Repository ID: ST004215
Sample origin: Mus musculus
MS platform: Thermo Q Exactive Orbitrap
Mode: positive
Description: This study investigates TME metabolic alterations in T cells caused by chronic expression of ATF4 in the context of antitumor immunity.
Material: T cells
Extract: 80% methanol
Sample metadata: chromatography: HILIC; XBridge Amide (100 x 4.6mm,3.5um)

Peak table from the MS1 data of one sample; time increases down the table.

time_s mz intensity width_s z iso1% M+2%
692 466.9311 1.4e5 7 - - -
692 548.9337 1.2e5 7 - - -
692 392.9156 1.2e5 11 - - -
692 160.9585 1.1e5 10 - - -
692 105.0377 1.1e5 13 - - -
692 191.0080 1.1e5 10 - - -
692 611.0241 8.7e4 7 - - -
692 644.9301 8.1e4 7 - - -
692 204.9484 7.1e4 12 - - -
694 464.9520 8.1e5 10 - - -
694 390.9361 6.4e5 15 - - -
694 286.9513 6.3e5 15 - - -
694 104.9965 4.3e5 7 - - -
694 146.9254 3.0e5 12 - - -
694 310.9122 2.1e5 8 - - -
694 178.9248 1.9e5 13 - - -
694 466.9504 1.5e5 8 - - -
694 234.0247 1.3e5 18 - - -
694 534.9398 1.3e5 8 - - -
694 188.9534 1.2e5 8 - - -
694 260.0271 9.6e4 20 - - -
694 174.1318 7.9e4 15 - - -
694 352.9592 7.3e4 7 - - -
696 232.9796 5.8e5 16 - - -
696 314.9826 5.3e5 21 - - -
696 546.9555 5.1e5 10 - - -
696 532.9602 3.8e5 23 - - -
696 554.9420 3.4e5 23 - - -
696 636.9442 3.2e5 13 - - -
696 450.9576 3.2e5 23 - - -
696 164.9299 2.2e5 38 - - -
696 146.0116 2.1e5 21 - - -
696 396.9854 2.1e5 21 - - -
696 342.9304 1.8e5 23 - - -
696 356.0452 1.7e5 15 - - -
696 262.9252 1.7e5 20 - - -
696 310.9312 1.4e5 13 - - -
696 506.9369 8.2e4 18 - - -
696 344.9275 6.1e4 10 - - -
697 80.9478 6.4e5 43 - - -
